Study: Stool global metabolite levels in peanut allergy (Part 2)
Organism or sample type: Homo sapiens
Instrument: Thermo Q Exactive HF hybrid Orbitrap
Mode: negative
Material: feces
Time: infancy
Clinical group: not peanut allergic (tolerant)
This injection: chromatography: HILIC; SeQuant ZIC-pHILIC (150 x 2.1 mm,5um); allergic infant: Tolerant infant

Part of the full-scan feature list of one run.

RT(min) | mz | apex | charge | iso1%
2.83 | 305.248 | 1.5e5 | - | -
2.83 | 317.143 | 1.5e5 | - | -
2.83 | 294.104 | 1.4e5 | 2 | 21
2.83 | 541.320 | 1.3e5 | 1 | 45
2.83 | 373.169 | 1.2e5 | 1 | 19
2.83 | 295.130 | 1.2e5 | - | -
2.83 | 309.145 | 1.2e5 | 2 | 54
2.83 | 553.320 | 1.1e5 | 1 | 41
2.83 | 276.636 | 1.1e5 | - | -
2.83 | 310.135 | 1.1e5 | 2 | 26
2.83 | 475.343 | 1.0e5 | - | -
2.83 | 302.137 | 9.9e4 | 2 | 46
2.83 | 279.117 | 9.0e4 | - | -
2.83 | 277.648 | 8.7e4 | - | -
2.83 | 265.148 | 7.9e4 | - | -
2.83 | 303.126 | 6.9e4 | - | -
2.83 | 359.153 | 6.6e4 | - | -
2.83 | 483.242 | 6.3e4 | - | -
2.83 | 525.325 | 6.3e4 | - | -
2.83 | 301.111 | 6.1e4 | - | -
2.83 | 337.184 | 5.9e4 | - | -
2.83 | 316.116 | 5.8e4 | - | -
2.83 | 321.174 | 5.7e4 | - | -
2.83 | 323.125 | 5.7e4 | - | -
2.83 | 92.020 | 5.6e4 | - | -
2.83 | 129.091 | 5.4e4 | - | -
2.83 | 244.176 | 5.1e4 | - | -
2.83 | 404.247 | 4.7e4 | - | -
2.83 | 269.628 | 4.7e4 | - | -
2.83 | 537.289 | 3.8e4 | - | -
2.83 | 266.109 | 3.8e4 | - | -
2.83 | 250.145 | 3.6e4 | - | -
2.83 | 275.646 | 3.5e4 | - | -
2.83 | 483.278 | 3.4e4 | - | -
2.83 | 299.132 | 3.4e4 | - | -
2.86 | 309.153 | 1.8e5 | - | -
2.86 | 555.335 | 1.5e5 | - | -
2.86 | 281.122 | 1.5e5 | - | -
2.86 | 289.130 | 1.4e5 | - | -
2.86 | 323.168 | 1.4e5 | 1 | 24
2.86 | 301.627 | 1.4e5 | 2 | 38
2.86 | 307.691 | 1.3e5 | - | -
2.86 | 111.019 | 1.0e5 | - | -
2.86 | 497.258 | 1.0e5 | 1 | 32
2.86 | 571.332 | 9.9e4 | - | -
2.86 | 306.174 | 9.6e4 | - | -
2.86 | 539.305 | 8.6e4 | - | -
2.86 | 240.674 | 8.4e4 | - | -
2.86 | 302.119 | 8.3e4 | - | -
2.86 | 293.630 | 8.2e4 | - | -
2.86 | 252.093 | 7.5e4 | - | -
2.86 | 537.326 | 7.2e4 | - | -
2.86 | 533.224 | 6.1e4 | - | -
2.86 | 527.304 | 5.9e4 | - | -
2.86 | 306.683 | 5.9e4 | - | -
2.86 | 278.606 | 5.9e4 | - | -
2.86 | 109.040 | 5.3e4 | - | -
2.86 | 251.201 | 5.2e4 | - | -
2.86 | 312.254 | 5.0e4 | - | -
2.86 | 447.134 | 4.6e4 | - | -
2.86 | 283.648 | 4.5e4 | - | -
2.86 | 297.057 | 3.4e4 | - | -
2.88 | 511.273 | 1.7e5 | 1 | 49
2.88 | 319.225 | 1.7e5 | - | -
2.88 | 267.133 | 1.5e5 | - | -
2.88 | 280.612 | 1.4e5 | 2 | 28
2.88 | 245.085 | 1.2e5 | - | -
2.88 | 267.151 | 1.2e5 | - | -
2.88 | 369.264 | 1.2e5 | - | -
2.88 | 267.197 | 1.2e5 | - | -
2.88 | 527.268 | 1.1e5 | - | -
2.88 | 101.060 | 1.1e5 | - | -
2.88 | 419.280 | 8.9e4 | - | -
2.88 | 324.133 | 8.4e4 | - | -
2.88 | 557.315 | 8.4e4 | - | -
2.88 | 567.299 | 8.3e4 | - | -
2.88 | 319.690 | 7.6e4 | - | -
2.88 | 325.141 | 7.3e4 | - | -
2.88 | 91.039 | 7.1e4 | - | -
2.88 | 551.304 | 7.0e4 | - | -
2.88 | 335.222 | 6.8e4 | - | -
2.88 | 320.229 | 6.7e4 | - | -
2.88 | 255.626 | 6.5e4 | - | -
2.88 | 269.139 | 5.9e4 | - | -
2.88 | 509.258 | 5.8e4 | - | -
2.88 | 321.243 | 5.8e4 | - | -
2.88 | 360.240 | 5.1e4 | - | -
2.88 | 318.131 | 5.0e4 | - | -
2.88 | 270.157 | 4.8e4 | - | -
2.88 | 299.353 | 4.5e4 | - | -
2.88 | 285.243 | 4.2e4 | - | -
2.91 | 225.186 | 1.8e5 | - | -
2.91 | 246.128 | 1.5e5 | - | -
2.91 | 399.221 | 1.3e5 | - | -
2.91 | 241.217 | 1.2e5 | - | -
2.91 | 274.141 | 1.2e5 | - | -
2.91 | 555.299 | 1.1e5 | - | -
2.91 | 447.187 | 9.8e4 | - | -
2.91 | 294.178 | 9.8e4 | - | -
2.91 | 254.690 | 9.5e4 | - | -
2.91 | 237.186 | 9.3e4 | - | -
2.91 | 255.621 | 7.8e4 | - | -
2.91 | 269.149 | 7.6e4 | - | -
2.91 | 317.644 | 6.5e4 | - | -
2.91 | 247.170 | 5.7e4 | - | -
2.94 | 433.296 | 1.7e5 | - | -
2.94 | 213.186 | 1.2e5 | - | -
2.94 | 303.233 | 1.2e5 | - | -
2.94 | 282.138 | 1.0e5 | - | -
2.94 | 268.638 | 9.8e4 | - | -
2.94 | 272.136 | 9.2e4 | - | -
2.94 | 337.238 | 9.1e4 | - | -
2.94 | 239.059 | 8.7e4 | - | -
2.94 | 286.622 | 8.6e4 | - | -
2.94 | 309.171 | 7.9e4 | - | -
2.94 | 481.263 | 7.7e4 | - | -
2.94 | 307.191 | 7.6e4 | - | -
2.94 | 253.118 | 7.5e4 | - | -
2.94 | 253.615 | 4.0e4 | - | -
2.94 | 345.243 | 3.2e4 | - | -
2.94 | 343.227 | 3.0e4 | - | -
2.94 | 317.132 | 2.9e4 | - | -
2.97 | 442.190 | 1.7e5 | - | -
2.97 | 275.149 | 1.7e5 | - | -
2.97 | 269.212 | 1.5e5 | - | -
2.97 | 254.189 | 1.5e5 | - | -
2.97 | 265.108 | 1.4e5 | - | -
2.97 | 569.315 | 1.4e5 | - | -
2.97 | 268.141 | 1.3e5 | - | -
2.97 | 261.133 | 1.2e5 | - | -
2.97 | 285.144 | 1.2e5 | - | -
2.97 | 481.354 | 1.2e5 | - | -
2.97 | 374.244 | 1.2e5 | - | -
2.97 | 493.353 | 1.1e5 | - | -
2.97 | 292.667 | 9.1e4 | - | -
2.97 | 242.622 | 8.9e4 | - | -
2.97 | 363.254 | 8.8e4 | - | -
2.97 | 491.338 | 8.5e4 | - | -
2.97 | 238.011 | 8.3e4 | - | -
2.97 | 107.883 | 8.0e4 | - | -
2.97 | 96.229 | 7.1e4 | - | -
2.97 | 533.385 | 7.0e4 | - | -
2.97 | 86.365 | 5.3e4 | - | -
2.97 | 283.662 | 4.3e4 | - | -
2.97 | 96.957 | 4.0e4 | - | -
3.00 | 256.123 | 2.0e5 | 2 | 39
3.00 | 251.165 | 1.8e5 | - | -
3.00 | 276.156 | 1.6e5 | - | -
3.00 | 253.682 | 1.4e5 | - | -
3.00 | 265.181 | 1.4e5 | - | -
3.00 | 451.216 | 1.3e5 | - | -
3.00 | 171.097 | 1.2e5 | - | -
3.00 | 467.247 | 1.2e5 | - | -
3.00 | 505.353 | 1.2e5 | - | -
3.00 | 339.254 | 1.2e5 | - | -
3.00 | 286.091 | 1.1e5 | - | -
3.00 | 523.364 | 1.1e5 | - | -
3.00 | 298.463 | 1.1e5 | - | -
3.00 | 507.334 | 1.0e5 | - | -
3.00 | 96.958 | 9.7e4 | - | -
3.00 | 305.675 | 9.4e4 | - | -
3.00 | 216.144 | 8.1e4 | - | -
3.00 | 201.149 | 8.0e4 | - | -
3.00 | 77.830 | 4.0e4 | - | -
3.00 | 229.180 | 4.0e4 | - | -
3.00 | 197.154 | 3.8e4 | - | -
3.00 | 296.126 | 3.2e4 | - | -
3.03 | 243.197 | 1.9e5 | - | -
3.03 | 333.207 | 1.9e5 | - | -
3.03 | 283.192 | 1.9e5 | - | -
3.03 | 415.216 | 1.8e5 | - | -
3.03 | 276.138 | 1.8e5 | - | -
3.03 | 214.112 | 1.7e5 | - | -
3.03 | 266.606 | 1.6e5 | - | -
3.03 | 455.248 | 1.5e5 | - | -
3.03 | 477.322 | 1.5e5 | - | -
3.03 | 283.146 | 1.5e5 | - | -
3.03 | 276.202 | 1.1e5 | - | -
3.03 | 199.839 | 1.1e5 | - | -
3.03 | 261.631 | 1.1e5 | - | -
3.03 | 240.083 | 1.0e5 | - | -
3.03 | 296.031 | 1.0e5 | - | -
3.03 | 238.144 | 8.9e4 | - | -
3.03 | 262.140 | 7.7e4 | - | -
3.03 | 311.186 | 7.7e4 | - | -
3.03 | 523.328 | 7.5e4 | - | -
3.03 | 585.310 | 6.3e4 | - | -
3.03 | 79.955 | 4.8e4 | - | -
3.07 | 171.179 | 1.9e5 | - | -
3.07 | 226.157 | 1.8e5 | 2 | 35
3.07 | 287.223 | 1.7e5 | - | -
3.07 | 228.117 | 1.7e5 | - | -
3.07 | 343.195 | 1.5e5 | - | -
3.07 | 282.183 | 1.2e5 | - | -
3.07 | 230.159 | 1.2e5 | - | -
3.07 | 247.117 | 1.1e5 | - | -
3.07 | 203.136 | 1.1e5 | - | -
3.07 | 515.232 | 8.7e4 | - | -
3.07 | 515.268 | 8.4e4 | - | -
3.07 | 270.139 | 8.2e4 | - | -
3.07 | 204.144 | 7.8e4 | - | -
3.07 | 507.369 | 6.4e4 | - | -
3.07 | 509.348 | 6.2e4 | - | -
3.07 | 323.186 | 6.1e4 | - | -
3.10 | 274.186 | 2.0e5 | - | -
3.10 | 213.149 | 1.7e5 | - | -
3.10 | 351.181 | 1.5e5 | - | -
3.10 | 285.207 | 1.3e5 | - | -
3.10 | 284.154 | 1.0e5 | - | -
3.10 | 361.151 | 8.9e4 | - | -
3.10 | 275.131 | 8.3e4 | - | -
3.10 | 217.152 | 8.1e4 | - | -
3.10 | 545.279 | 8.0e4 | - | -
3.10 | 212.643 | 7.3e4 | - | -
3.10 | 256.131 | 7.0e4 | - | -
3.10 | 275.650 | 6.7e4 | - | -
3.10 | 202.128 | 6.6e4 | - | -
3.10 | 292.197 | 4.5e4 | - | -
3.13 | 231.160 | 9.3e4 | - | -
3.13 | 188.101 | 8.9e4 | - | -
3.13 | 304.117 | 8.5e4 | - | -
3.13 | 359.190 | 7.5e4 | - | -
3.13 | 291.144 | 7.3e4 | - | -
3.13 | 286.604 | 7.2e4 | - | -
3.13 | 190.128 | 6.7e4 | - | -
3.13 | 234.128 | 6.6e4 | - | -
3.13 | 269.078 | 6.4e4 | - | -
3.13 | 352.073 | 5.9e4 | - | -
3.13 | 349.203 | 5.9e4 | - | -
3.13 | 272.144 | 5.7e4 | - | -
3.13 | 229.152 | 4.9e4 | - | -
3.13 | 249.178 | 4.7e4 | - | -
3.15 | 232.077 | 2.0e5 | - | -
3.15 | 498.289 | 1.9e5 | - | -
3.15 | 247.664 | 1.8e5 | - | -
3.15 | 237.149 | 1.6e5 | - | -
3.15 | 169.123 | 1.2e5 | - | -
3.15 | 521.348 | 1.0e5 | - | -
3.15 | 283.155 | 9.5e4 | - | -
3.15 | 130.087 | 9.2e4 | - | -
3.15 | 539.358 | 8.9e4 | - | -
3.15 | 353.233 | 8.9e4 | - | -
3.15 | 228.123 | 8.6e4 | - | -
3.15 | 291.160 | 8.5e4 | - | -
3.15 | 219.104 | 7.3e4 | - | -
3.15 | 284.199 | 6.5e4 | - | -
3.15 | 453.323 | 5.2e4 | - | -
3.15 | 237.124 | 4.3e4 | - | -
3.18 | 373.274 | 1.6e5 | - | -
3.18 | 431.317 | 1.4e5 | - | -
3.18 | 199.134 | 1.2e5 | - | -
3.18 | 635.329 | 9.5e4 | - | -
3.18 | 246.065 | 9.0e4 | - | -
3.18 | 177.092 | 7.9e4 | - | -
3.18 | 272.009 | 7.1e4 | - | -
3.18 | 274.688 | 6.3e4 | - | -
3.18 | 381.265 | 6.2e4 | - | -
3.18 | 517.284 | 5.7e4 | - | -
3.18 | 473.252 | 5.5e4 | - | -
3.18 | 519.332 | 5.2e4 | - | -
3.18 | 101.023 | 5.2e4 | - | -
3.18 | 231.131 | 4.5e4 | - | -
3.18 | 157.086 | 4.4e4 | - | -
3.21 | 155.107 | 1.5e5 | - | -
3.21 | 389.409 | 1.5e5 | - | -
3.21 | 165.978 | 1.2e5 | - | -
3.21 | 185.111 | 1.1e5 | - | -
3.21 | 387.185 | 1.0e5 | - | -
3.21 | 255.070 | 9.0e4 | - | -
3.21 | 182.009 | 8.5e4 | - | -
3.21 | 255.662 | 8.4e4 | - | -
3.21 | 241.615 | 7.1e4 | - | -
3.21 | 165.091 | 6.7e4 | - | -
3.21 | 260.107 | 6.6e4 | - | -
3.21 | 249.114 | 5.0e4 | - | -
3.21 | 87.008 | 4.8e4 | - | -
3.21 | 143.071 | 4.2e4 | - | -
3.24 | 433.332 | 1.5e5 | 1 | 26
3.24 | 389.135 | 1.1e5 | - | -
3.24 | 342.240 | 8.2e4 | - | -
3.24 | 273.178 | 8.0e4 | 2 | 43
3.24 | 88.039 | 7.3e4 | - | -
3.24 | 115.039 | 6.5e4 | - | -
3.24 | 633.370 | 6.3e4 | - | -
3.24 | 633.313 | 5.1e4 | - | -
3.24 | 546.321 | 4.7e4 | - | -
3.24 | 187.088 | 4.5e4 | - | -
3.24 | 163.061 | 4.2e4 | - | -
3.27 | 589.344 | 1.2e5 | - | -
3.27 | 223.181 | 1.1e5 | - | -
3.27 | 220.097 | 7.4e4 | - | -
3.27 | 261.080 | 7.4e4 | - | -
3.27 | 201.113 | 6.8e4 | - | -
3.27 | 368.190 | 6.1e4 | - | -
3.27 | 371.244 | 6.1e4 | - | -
3.27 | 288.609 | 5.5e4 | - | -
3.27 | 261.161 | 5.3e4 | - | -
3.27 | 289.617 | 5.3e4 | - | -
3.27 | 233.037 | 4.4e4 | - | -
3.27 | 254.654 | 4.3e4 | - | -
3.27 | 283.693 | 4.3e4 | - | -
3.29 | 479.337 | 1.5e5 | - | -
3.29 | 389.130 | 1.5e5 | - | -
3.29 | 450.294 | 1.1e5 | - | -
3.29 | 561.291 | 1.1e5 | - | -
3.29 | 431.211 | 1.0e5 | - | -
3.29 | 195.086 | 8.2e4 | - | -
3.29 | 235.170 | 7.9e4 | - | -
3.29 | 247.932 | 7.8e4 | - | -
3.29 | 209.118 | 6.9e4 | - | -
3.29 | 225.651 | 6.6e4 | - | -
3.29 | 535.328 | 6.6e4 | - | -
3.29 | 161.072 | 6.5e4 | - | -
3.29 | 284.136 | 6.0e4 | - | -
3.29 | 451.269 | 5.5e4 | - | -
3.32 | 545.317 | 1.9e5 | - | -
3.32 | 781.562 | 1.7e5 | 1 | 59
3.32 | 256.168 | 1.7e5 | 2 | 37
3.32 | 185.118 | 1.5e5 | - | -
3.32 | 198.070 | 1.4e5 | - | -
3.32 | 387.253 | 1.1e5 | - | -
3.32 | 211.636 | 9.8e4 | - | -
3.32 | 114.935 | 9.1e4 | - | -
3.32 | 240.136 | 8.1e4 | - | -
3.32 | 208.097 | 7.5e4 | - | -
3.32 | 270.685 | 7.1e4 | - | -
3.32 | 401.163 | 6.8e4 | - | -
3.32 | 299.187 | 6.5e4 | - | -
3.32 | 268.670 | 5.5e4 | - | -
3.35 | 495.333 | 1.8e5 | - | -
3.35 | 232.139 | 1.5e5 | - | -
3.35 | 259.163 | 1.5e5 | - | -
3.35 | 183.102 | 1.3e5 | - | -
3.35 | 369.228 | 1.2e5 | - | -
3.35 | 437.255 | 1.1e5 | - | -
3.35 | 305.151 | 1.1e5 | - | -
3.35 | 271.192 | 1.0e5 | - | -
3.35 | 275.114 | 1.0e5 | - | -
3.35 | 263.158 | 8.2e4 | - | -
3.37 | 227.581 | 1.9e5 | - | -
3.37 | 225.059 | 1.7e5 | - | -
3.37 | 444.178 | 1.7e5 | - | -
3.37 | 240.075 | 1.5e5 | - | -
3.37 | 246.656 | 1.4e5 | - | -
3.37 | 220.178 | 1.4e5 | - | -
3.37 | 511.327 | 1.3e5 | - | -
3.37 | 121.028 | 1.2e5 | - | -
3.37 | 805.559 | 1.2e5 | - | -
3.37 | 267.160 | 1.1e5 | - | -
3.37 | 547.295 | 1.1e5 | - | -
3.37 | 448.306 | 1.0e5 | - | -
3.37 | 301.202 | 9.3e4 | - | -
3.37 | 262.150 | 8.0e4 | - | -
3.37 | 442.697 | 4.9e4 | - | -
3.40 | 234.155 | 2.0e5 | 2 | 38
3.40 | 220.094 | 1.8e5 | - | -
3.40 | 379.212 | 1.8e5 | - | -
3.40 | 159.102 | 1.5e5 | - | -
3.40 | 199.025 | 1.5e5 | - | -
3.40 | 435.348 | 1.4e5 | - | -
3.40 | 274.604 | 1.3e5 | - | -
3.40 | 585.272 | 1.3e5 | - | -
3.40 | 425.290 | 1.2e5 | - | -
3.40 | 651.324 | 1.2e5 | - | -
3.40 | 218.141 | 1.1e5 | - | -
3.40 | 506.348 | 1.1e5 | - | -
3.40 | 230.988 | 1.0e5 | - | -
3.40 | 189.120 | 6.4e4 | - | -
3.40 | 513.343 | 5.3e4 | - | -
3.40 | 843.634 | 4.2e4 | - | -
3.44 | 249.612 | 1.9e5 | - | -
3.44 | 254.152 | 1.7e5 | - | -
3.47 | 314.208 | 1.8e5 | - | -
3.47 | 210.126 | 1.5e5 | - | -
3.50 | 218.123 | 1.5e5 | - | -
3.54 | 268.168 | 2.0e5 | - | -
3.54 | 317.150 | 1.9e5 | - | -
3.54 | 241.144 | 1.9e5 | - | -
3.54 | 138.570 | 1.6e5 | - | -
3.54 | 77.818 | 1.5e5 | - | -
3.54 | 121.789 | 1.5e5 | - | -
3.54 | 184.488 | 1.5e5 | - | -
3.54 | 77.830 | 1.5e5 | - | -
3.54 | 70.698 | 1.4e5 | - | -
3.54 | 465.287 | 1.4e5 | - | -
3.54 | 77.224 | 1.3e5 | - | -
3.54 | 77.174 | 1.3e5 | - | -
3.54 | 86.364 | 1.2e5 | - | -
3.54 | 77.165 | 1.2e5 | - | -
3.54 | 96.228 | 1.2e5 | - | -
3.54 | 121.786 | 1.1e5 | - | -
3.54 | 80.554 | 1.1e5 | - | -
3.54 | 77.064 | 1.1e5 | - | -
3.54 | 77.750 | 8.8e4 | - | -
3.54 | 77.143 | 8.4e4 | - | -
3.57 | 179.099 | 2.0e5 | - | -
3.57 | 478.280 | 1.8e5 | - | -
3.57 | 467.301 | 1.8e5 | - | -
3.57 | 577.286 | 1.6e5 | - | -
3.57 | 207.067 | 1.6e5 | - | -
